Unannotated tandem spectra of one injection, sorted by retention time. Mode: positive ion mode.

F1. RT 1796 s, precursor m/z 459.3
Big peaks, above 25% of base peak	192.9	194.9	271.0	371.2	383.9
Mid-size peaks, 5-25%	193.3	208.9	271.4	311.1	327.1	345.3	371.6	384.3

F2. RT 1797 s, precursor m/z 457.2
Big peaks, above 25% of base peak	193.1	197.1	211.1	223.0	225.0	234.9	251.1	253.1	265.0	267.0	283.0	295.0	297.1	309.1	325.2	369.2	421.2	423.2

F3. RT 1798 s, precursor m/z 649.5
Big peaks, above 25% of base peak	235.1	255.0	269.1	309.2	313.2	323.1	327.1	329.2	339.3	343.3	345.1	385.0	387.1	473.3	501.2	575.2	603.1	613.6

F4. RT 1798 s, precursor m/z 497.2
Big peaks, above 25% of base peak	171.1	209.0	221.0	239.0	243.1	251.0	253.1	265.1	277.1	283.1	293.1	309.1	323.1	329.3	349.2	461.1	478.3	479.2

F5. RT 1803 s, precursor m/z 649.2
Big peaks, above 25% of base peak	244.9	251.1	252.1	253.0	283.0	307.1	367.2	371.2	383.2	385.2	399.1	477.3	501.4	545.4	575.3	613.2	617.2	631.4

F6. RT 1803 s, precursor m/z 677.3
Big peaks, above 25% of base peak	251.0	269.2	283.0	301.1	311.1	321.2	329.2	339.2	345.0	387.1	399.1	415.2	455.3	457.3	471.2	531.4	559.2	591.3

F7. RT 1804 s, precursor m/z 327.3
Big peaks, above 25% of base peak	250.9	253.1	266.2	308.1	308.6	309.2	327.2	327.5
Mid-size peaks, 5-25%	113.3	125.4	158.2	165.1	169.1	181.0	196.8	225.0	267.1	292.3

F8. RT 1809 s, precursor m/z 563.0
Big peaks, above 25% of base peak	172.1	181.1	209.1	251.0	255.1	267.0	271.1	283.0	297.0	329.1	341.1	343.1	345.1	357.2	371.1	403.2	429.2	509.3

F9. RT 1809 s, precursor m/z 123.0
Big peaks, above 25% of base peak	123.3
Mid-size peaks, 5-25%	122.3

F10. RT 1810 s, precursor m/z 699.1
Big peaks, above 25% of base peak	197.1	253.0	285.0	297.1	326.3	343.1	345.1	374.1	391.2	423.3	491.2	551.3	567.2	610.3	623.8	625.3	663.2	665.2

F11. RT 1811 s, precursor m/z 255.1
Big peaks, above 25% of base peak	123.3	138.1	180.9	198.1
Mid-size peaks, 5-25%	123.7

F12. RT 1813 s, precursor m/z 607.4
Big peaks, above 25% of base peak	197.1	253.0	255.0	269.1	271.1	285.2	287.1	323.1	329.2	345.1	347.2	351.2	427.3	459.2	471.2	532.3	533.4	589.4

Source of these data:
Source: Heteropterys umbellata
Mass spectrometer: Amazon SL (Bruker Daltonics amaZon series)
Sample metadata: extract: ethanol-water (4:1); setting: Sao , Brazil; method: LC-MS/MS positive ESI, C18, ion trap; material: leaves
Title: Heteropterys umbellata (Malpighiaceae) plant extracts
Keywords: Malpighiaceae, Plants, Untargeted
